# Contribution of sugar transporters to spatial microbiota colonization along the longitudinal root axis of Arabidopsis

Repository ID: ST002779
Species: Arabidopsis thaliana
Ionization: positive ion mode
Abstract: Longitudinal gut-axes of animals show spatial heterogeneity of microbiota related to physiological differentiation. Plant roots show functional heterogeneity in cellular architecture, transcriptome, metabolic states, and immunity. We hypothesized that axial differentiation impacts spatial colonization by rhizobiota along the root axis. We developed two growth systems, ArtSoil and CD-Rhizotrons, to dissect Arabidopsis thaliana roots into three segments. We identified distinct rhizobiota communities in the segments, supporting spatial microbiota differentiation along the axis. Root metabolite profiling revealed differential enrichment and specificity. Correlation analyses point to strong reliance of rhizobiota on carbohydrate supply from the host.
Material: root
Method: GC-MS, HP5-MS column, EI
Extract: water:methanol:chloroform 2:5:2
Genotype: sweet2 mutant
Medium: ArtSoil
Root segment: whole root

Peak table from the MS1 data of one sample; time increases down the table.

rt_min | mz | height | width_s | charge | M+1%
6.98 | 252.0 | 2.6e3 | 2 | - | -
6.98 | 120.0 | 2.2e3 | 2 | - | -
6.98 | 161.0 | 1.9e3 | 2 | - | -
6.99 | 195.0 | 2.6e3 | 2 | - | -
6.99 | 112.0 | 2.6e3 | 2 | - | -
6.99 | 206.0 | 2.0e3 | 2 | - | -
6.99 | 102.0 | 2.8e3 | 2 | - | -
6.99 | 191.0 | 2.3e3 | 2 | - | -
7.00 | 133.0 | 5.9e3 | 2 | - | -
7.00 | 219.0 | 3.5e3 | 2 | - | -
7.00 | 175.0 | 3.1e3 | 2 | 1 | 17
7.00 | 190.0 | 6.4e3 | 1 | - | -
7.00 | 173.0 | 1.9e3 | 1 | - | -
7.00 | 145.1 | 1.7e3 | 2 | - | -
7.01 | 204.0 | 1.8e3 | 2 | - | -
7.01 | 205.0 | 1.7e3 | 3 | - | -
7.03 | 125.0 | 6.6e3 | 2 | - | -
7.03 | 169.0 | 4.5e3 | 1 | - | -
7.03 | 95.0 | 2.0e3 | 2 | - | -
7.03 | 225.0 | 2.7e3 | 2 | - | -
7.04 | 221.0 | 2.0e3 | 2 | - | -
7.06 | 150.0 | 6.4e3 | 2 | - | -
7.06 | 136.0 | 2.6e3 | 2 | - | -
7.06 | 121.9 | 1.8e3 | 2 | - | -
7.06 | 92.0 | 1.7e3 | 2 | - | -
7.07 | 151.0 | 2.2e3 | 2 | - | -
7.12 | 137.0 | 2.3e3 | 1 | - | -
7.12 | 164.0 | 1.2e4 | 2 | - | -
7.12 | 85.1 | 1.0e4 | 2 | - | -
7.12 | 99.1 | 9.5e3 | 2 | - | -
7.12 | 114.0 | 7.8e3 | 2 | - | -
7.12 | 151.0 | 7.0e3 | 2 | - | -
7.12 | 189.0 | 6.6e3 | 2 | - | -
7.12 | 165.0 | 5.8e3 | 2 | 1 | 17
7.12 | 84.1 | 3.6e3 | 2 | - | -
7.12 | 224.0 | 2.8e3 | 1 | - | -
7.12 | 128.0 | 2.0e3 | 3 | - | -
7.12 | 173.0 | 1.9e3 | 2 | - | -
7.12 | 188.0 | 1.5e4 | 1 | - | -
7.12 | 158.0 | 1.3e4 | 1 | - | -
7.12 | 113.0 | 8.0e3 | 1 | - | -
7.12 | 129.0 | 4.7e3 | 2 | - | -
7.13 | 143.0 | 5.8e3 | 4 | - | -
7.13 | 177.0 | 4.5e3 | 2 | - | -
7.15 | 81.0 | 1.2e4 | 1 | 1 | 11
7.15 | 111.0 | 8.8e3 | 1 | - | -
7.15 | 154.0 | 2.7e3 | 2 | - | -
7.15 | 248.9 | 2.4e3 | 2 | 1 | 27
7.15 | 108.9 | 1.9e3 | 2 | - | -
7.15 | 170.0 | 1.6e3 | 1 | - | -
7.15 | 250.9 | 3.1e3 | 1 | 1 | 27
7.15 | 339.0 | 2.7e3 | 1 | - | -
7.15 | 323.0 | 2.2e3 | 1 | 1 | 35
7.16 | 112.0 | 2.6e3 | 3 | - | -
7.16 | 113.1 | 6.7e3 | 2 | - | -
7.16 | 98.0 | 2.8e3 | 2 | - | -
7.20 | 101.0 | 1.0e4 | 1 | - | -
7.20 | 129.0 | 6.1e3 | 1 | - | -
7.20 | 116.0 | 4.9e3 | 2 | - | -
7.20 | 99.0 | 3.6e3 | 2 | - | -
7.20 | 160.0 | 3.4e3 | 1 | 1 | 14
7.20 | 173.0 | 4.6e3 | 2 | - | -
7.21 | 111.0 | 2.3e3 | 2 | - | -
7.25 | 137.0 | 2.2e3 | 2 | - | -
7.27 | 86.1 | 9.6e3 | 2 | - | -
7.27 | 165.0 | 2.1e3 | 2 | - | -
7.28 | 267.0 | 4.6e3 | 2 | 1 | 31
7.28 | 152.0 | 4.4e3 | 2 | 1 | 16
7.28 | 356.0 | 2.1e3 | 1 | - | -
7.28 | 167.0 | 1.9e3 | 2 | 1 | 21
7.29 | 355.1 | 5.1e3 | 1 | - | -
7.32 | 71.1 | 8.6e3 | 2 | - | -
7.32 | 85.1 | 6.7e3 | 2 | - | -
7.32 | 99.1 | 2.4e3 | 2 | - | -
7.33 | 191.0 | 2.0e3 | 2 | - | -
7.36 | 201.1 | 2.4e3 | 2 | 1 | 21
7.38 | 117.0 | 8.9e3 | 2 | - | -
7.38 | 132.0 | 4.1e3 | 2 | - | -
7.38 | 129.0 | 2.8e3 | 2 | - | -
7.38 | 145.0 | 1.7e3 | 2 | - | -
7.40 | 152.0 | 1.9e3 | 1 | - | -
7.40 | 128.1 | 4.2e3 | 2 | - | -
7.42 | 355.1 | 3.0e3 | 1 | - | -
7.42 | 266.9 | 2.7e3 | 2 | - | -
7.43 | 115.0 | 2.8e3 | 2 | - | -
7.43 | 159.0 | 2.7e3 | 2 | - | -
7.43 | 114.0 | 3.6e3 | 1 | - | -
7.43 | 216.1 | 7.6e3 | 1 | - | -
7.43 | 188.0 | 7.3e3 | 2 | 1 | 23
7.43 | 217.0 | 2.0e3 | 2 | - | -
7.43 | 231.1 | 1.6e3 | 1 | - | -
7.45 | 146.1 | 3.7e3 | 2 | - | -
7.45 | 116.0 | 1.6e3 | 3 | - | -
7.45 | 102.0 | 1.6e3 | 2 | - | -
7.45 | 179.0 | 2.5e3 | 3 | - | -
7.46 | 106.0 | 7.4e3 | 1 | - | -
7.46 | 195.1 | 6.2e3 | 1 | 1 | 15
7.46 | 136.0 | 2.1e3 | 2 | - | -
7.46 | 178.0 | 3.5e3 | 1 | - | -
7.46 | 82.4 | 2.7e3 | 2 | - | -
7.46 | 104.0 | 1.9e3 | 2 | - | -
7.50 | 89.0 | 3.1e3 | 2 | - | -
7.50 | 189.0 | 2.6e3 | 2 | - | -
7.51 | 70.1 | 9.9e3 | 2 | - | -
7.51 | 86.1 | 7.1e3 | 2 | - | -
7.52 | 265.0 | 1.3e4 | 1 | 1 | 28
7.52 | 207.0 | 1.3e4 | 2 | 1 | 20
7.52 | 249.0 | 7.0e3 | 1 | - | -
7.52 | 191.0 | 3.7e3 | 2 | 1 | 21
7.52 | 250.9 | 3.2e3 | 1 | 1 | 28
7.52 | 249.9 | 2.5e3 | 1 | - | -
7.52 | 193.0 | 2.0e3 | 1 | - | -
7.52 | 204.9 | 1.9e3 | 1 | - | -
7.52 | 353.0 | 1.7e3 | 1 | 1 | 36
7.52 | 187.1 | 5.4e3 | 1 | - | -
7.55 | 97.1 | 4.8e3 | 2 | - | -
7.55 | 68.1 | 3.9e3 | 1 | - | -
7.55 | 109.1 | 3.0e3 | 2 | - | -
7.55 | 82.0 | 2.5e3 | 2 | - | -
7.55 | 124.1 | 2.1e3 | 2 | - | -
7.55 | 137.0 | 2.0e3 | 2 | - | -
7.55 | 95.0 | 1.8e3 | 2 | - | -
7.55 | 119.0 | 1.8e3 | 2 | - | -
7.56 | 163.0 | 1.0e4 | 1 | 1 | 19
7.56 | 133.0 | 9.4e3 | 2 | - | -
7.56 | 211.0 | 6.8e3 | 2 | 1 | 18
7.56 | 256.0 | 6.7e3 | 1 | 1 | 19
7.56 | 135.0 | 4.9e3 | 2 | - | -
7.56 | 194.9 | 3.9e3 | 2 | 1 | 21
7.56 | 89.0 | 2.8e3 | 2 | - | -
7.58 | 166.0 | 2.0e3 | 2 | - | -
7.58 | 168.0 | 1.6e3 | 2 | - | -
7.59 | 151.0 | 3.4e3 | 2 | - | -
7.67 | 119.1 | 9.4e3 | 1 | - | -
7.67 | 171.0 | 4.5e3 | 2 | - | -
7.67 | 105.0 | 3.5e3 | 2 | - | -
7.67 | 176.1 | 3.0e3 | 1 | - | -
7.67 | 61.0 | 2.9e3 | 2 | - | -
7.67 | 199.0 | 2.6e3 | 3 | - | -
7.67 | 87.0 | 2.2e3 | 3 | - | -
7.67 | 172.0 | 1.6e3 | 2 | - | -
7.67 | 355.0 | 1.6e3 | 1 | - | -
7.67 | 218.0 | 1.6e3 | 1 | - | -
7.67 | 102.0 | 1.3e4 | 1 | - | -
7.67 | 103.0 | 1.2e4 | 2 | - | -
7.67 | 146.1 | 1.1e4 | 2 | - | -
7.67 | 191.1 | 1.0e4 | 2 | 1 | 18
7.67 | 86.0 | 9.3e3 | 2 | - | -
7.67 | 100.0 | 6.1e3 | 1 | - | -
7.67 | 104.0 | 6.1e3 | 1 | - | -
7.67 | 99.0 | 6.0e3 | 2 | - | -
7.67 | 101.1 | 4.4e3 | 2 | - | -
7.67 | 162.0 | 3.7e3 | 1 | - | -
7.67 | 116.0 | 3.3e3 | 2 | - | -
7.67 | 88.0 | 2.7e3 | 2 | - | -
7.67 | 189.0 | 2.0e3 | 2 | - | -
7.67 | 119.9 | 1.9e3 | 2 | - | -
7.68 | 115.0 | 2.3e3 | 3 | - | -
7.68 | 253.0 | 7.3e3 | 1 | 1 | 22
7.68 | 225.0 | 2.9e3 | 1 | - | -
7.68 | 227.0 | 2.0e3 | 2 | 1 | 19
7.69 | 236.9 | 2.2e3 | 1 | - | -
7.71 | 172.0 | 1.7e3 | 1 | - | -
7.71 | 183.0 | 1.7e3 | 2 | - | -
7.71 | 216.1 | 3.8e3 | 1 | - | -
7.71 | 188.0 | 3.2e3 | 2 | - | -
7.72 | 139.0 | 1.1e4 | 2 | - | -
7.72 | 128.0 | 3.0e3 | 2 | - | -
7.73 | 113.1 | 1.4e4 | 1 | 1 | 14
7.73 | 112.1 | 1.1e4 | 2 | - | -
7.73 | 140.0 | 5.6e3 | 2 | - | -
7.73 | 68.1 | 1.7e3 | 3 | - | -
7.73 | 83.1 | 7.5e3 | 2 | - | -
7.73 | 141.1 | 6.9e3 | 2 | 1 | 17
7.73 | 97.1 | 5.6e3 | 2 | - | -
7.73 | 82.1 | 2.4e3 | 2 | - | -
7.78 | 145.1 | 1.7e3 | 2 | - | -
7.79 | 117.0 | 4.3e3 | 2 | - | -
7.79 | 201.1 | 2.7e3 | 2 | 1 | 16
7.80 | 82.0 | 1.9e3 | 2 | - | -
7.80 | 112.1 | 9.8e3 | 2 | - | -
7.80 | 181.0 | 6.7e3 | 2 | 1 | 11
7.82 | 169.0 | 4.7e3 | 2 | - | -
7.85 | 85.1 | 8.2e3 | 2 | - | -
7.86 | 141.1 | 2.1e3 | 2 | - | -
7.86 | 89.0 | 2.3e3 | 2 | - | -
7.86 | 216.1 | 1.8e3 | 1 | - | -
7.89 | 113.1 | 3.0e3 | 2 | - | -
7.89 | 71.1 | 1.3e4 | 2 | - | -
7.89 | 98.1 | 3.9e3 | 2 | - | -
7.89 | 112.1 | 3.6e3 | 2 | - | -
7.89 | 99.1 | 3.2e3 | 2 | - | -
7.92 | 285.1 | 9.6e3 | 1 | 1 | 18
7.92 | 72.0 | 9.2e3 | 2 | - | -
7.92 | 118.0 | 5.3e3 | 2 | - | -
7.92 | 91.0 | 4.7e3 | 2 | - | -
7.92 | 143.0 | 4.2e3 | 2 | - | -
7.92 | 108.0 | 3.5e3 | 2 | - | -
7.92 | 63.0 | 3.1e3 | 2 | - | -
7.92 | 88.0 | 2.8e3 | 2 | - | -
